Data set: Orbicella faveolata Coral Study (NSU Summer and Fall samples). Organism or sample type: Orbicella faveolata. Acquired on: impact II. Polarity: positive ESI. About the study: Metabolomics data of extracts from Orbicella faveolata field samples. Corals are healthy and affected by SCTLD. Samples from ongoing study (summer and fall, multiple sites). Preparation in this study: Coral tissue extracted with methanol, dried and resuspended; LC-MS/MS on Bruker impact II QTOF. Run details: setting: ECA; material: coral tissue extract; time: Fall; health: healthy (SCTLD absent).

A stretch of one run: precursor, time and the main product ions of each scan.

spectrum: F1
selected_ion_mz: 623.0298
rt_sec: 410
mz_values: [125.9916, 186.9631, 267.9414, 269.9373, 274.9329, 287.9479, 289.9439, 291.9392, 309.9519, 311.9485, 331.9547, 333.9502, 349.9651, 351.9608, 353.9566, 373.9654, 393.9718, 395.9673, 413.9780, 415.9737, 455.9885, 457.9843, 475.9949, 477.9913, 540.0085, 541.0116, 558.0190, 623.0342]
intensity_values: [7, 5, 5, 9, 5, 6, 13, 8, 5, 6, 21, 6, 4, 16, 7, 8, 41, 7, 26, 21, 34, 10, 40, 54, 100, 13, 41, 41]

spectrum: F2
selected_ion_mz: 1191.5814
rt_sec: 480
mz_values: [155.0921, 277.1174, 362.2076, 382.1862, 399.2128, 1191.5787]
intensity_values: [13, 8, 4, 6, 69, 100]

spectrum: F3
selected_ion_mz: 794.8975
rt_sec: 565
mz_values: [86.0958, 131.1171, 184.0731, 249.1228, 277.1174, 362.2061, 390.2016, 404.1799, 407.2282, 501.2349, 680.2936, 779.3923, 786.8854, 793.3748]
intensity_values: [60, 16, 7, 69, 100, 18, 43, 11, 32, 8, 6, 9, 21, 17]

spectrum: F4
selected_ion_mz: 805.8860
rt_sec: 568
mz_values: [86.0960, 249.1236, 277.1184, 407.2285, 797.3792, 805.8837]
intensity_values: [24, 24, 30, 9, 9, 100]

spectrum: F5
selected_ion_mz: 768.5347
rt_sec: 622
mz_values: [376.2600, 393.2865, 398.2415]
intensity_values: [68, 24, 100]

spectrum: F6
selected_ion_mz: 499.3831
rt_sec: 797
mz_values: [81.0696, 104.1068, 236.1491]
intensity_values: [5, 21, 100]

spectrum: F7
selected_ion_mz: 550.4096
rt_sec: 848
mz_values: [236.1485, 550.4069]
intensity_values: [100, 51]

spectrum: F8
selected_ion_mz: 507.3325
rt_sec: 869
mz_values: [86.0963, 104.1069, 124.9996, 184.0735]
intensity_values: [11, 100, 11, 38]

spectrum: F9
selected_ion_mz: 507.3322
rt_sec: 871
mz_values: [86.0962, 104.1068, 124.9997, 184.0735]
intensity_values: [10, 100, 11, 38]

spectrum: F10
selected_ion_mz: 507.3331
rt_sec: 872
mz_values: [86.0962, 104.1068, 124.9999, 184.0734]
intensity_values: [11, 100, 11, 35]

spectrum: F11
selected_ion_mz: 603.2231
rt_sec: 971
mz_values: [471.2187, 498.2051, 527.2084, 603.2222]
intensity_values: [3, 27, 22, 100]

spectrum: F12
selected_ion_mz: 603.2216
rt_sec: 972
mz_values: [484.1891, 498.2026, 527.2054, 603.2190]
intensity_values: [5, 33, 23, 100]

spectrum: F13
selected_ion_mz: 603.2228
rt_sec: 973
mz_values: [484.1872, 499.2091, 527.2067, 603.2206]
intensity_values: [4, 29, 22, 100]

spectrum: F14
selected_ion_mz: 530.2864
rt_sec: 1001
mz_values: [103.0381, 389.2664, 500.2176, 515.2424]
intensity_values: [10, 37, 18, 100]

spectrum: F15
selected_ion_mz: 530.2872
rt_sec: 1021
mz_values: [103.0386, 389.2679, 500.2215, 515.2444]
intensity_values: [10, 36, 18, 100]

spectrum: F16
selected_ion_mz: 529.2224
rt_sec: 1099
mz_values: [103.0385, 389.2692, 456.2322, 529.2222]
intensity_values: [5, 17, 23, 100]

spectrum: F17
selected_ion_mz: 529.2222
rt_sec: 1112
mz_values: [389.2687, 441.2070, 456.2308, 529.2231]
intensity_values: [17, 5, 19, 100]

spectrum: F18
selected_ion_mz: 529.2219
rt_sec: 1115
mz_values: [103.0388, 389.2681, 456.2313, 529.2232]
intensity_values: [3, 18, 20, 100]

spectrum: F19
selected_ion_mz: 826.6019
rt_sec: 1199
mz_values: [104.1067, 132.1016, 184.0732, 824.6451, 826.6024]
intensity_values: [33, 11, 100, 5, 55]

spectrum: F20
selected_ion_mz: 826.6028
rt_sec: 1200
mz_values: [104.1069, 132.1018, 184.0733, 824.6469, 826.6022]
intensity_values: [39, 14, 100, 5, 68]

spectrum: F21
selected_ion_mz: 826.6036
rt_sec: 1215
mz_values: [104.1068, 132.1016, 184.0731, 823.6373, 826.6016]
intensity_values: [56, 23, 100, 5, 92]

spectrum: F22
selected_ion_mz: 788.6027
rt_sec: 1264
mz_values: [104.1069, 184.0735, 786.5972, 788.6030]
intensity_values: [17, 100, 11, 23]

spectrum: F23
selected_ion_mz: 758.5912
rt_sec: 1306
mz_values: [184.0735, 236.1501, 474.3777, 758.5907]
intensity_values: [100, 16, 10, 43]

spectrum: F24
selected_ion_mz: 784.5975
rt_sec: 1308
mz_values: [184.0738, 236.1499, 784.6044]
intensity_values: [100, 5, 16]

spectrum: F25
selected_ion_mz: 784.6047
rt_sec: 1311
mz_values: [184.0735, 236.1496, 784.6057]
intensity_values: [100, 5, 20]

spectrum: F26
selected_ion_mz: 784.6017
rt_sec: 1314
mz_values: [184.0737, 236.1495, 784.6033]
intensity_values: [100, 5, 23]

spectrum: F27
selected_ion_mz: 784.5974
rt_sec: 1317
mz_values: [184.0735, 784.6010]
intensity_values: [100, 17]

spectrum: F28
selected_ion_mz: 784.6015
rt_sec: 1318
mz_values: [184.0735, 784.6018]
intensity_values: [100, 16]

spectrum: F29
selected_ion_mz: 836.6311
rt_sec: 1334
mz_values: [86.0964, 184.0736, 236.1500, 522.3801, 836.6368]
intensity_values: [5, 100, 18, 24, 81]

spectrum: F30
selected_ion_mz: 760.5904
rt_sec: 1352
mz_values: [184.0735, 236.1494, 758.5975, 760.5939]
intensity_values: [100, 9, 11, 29]
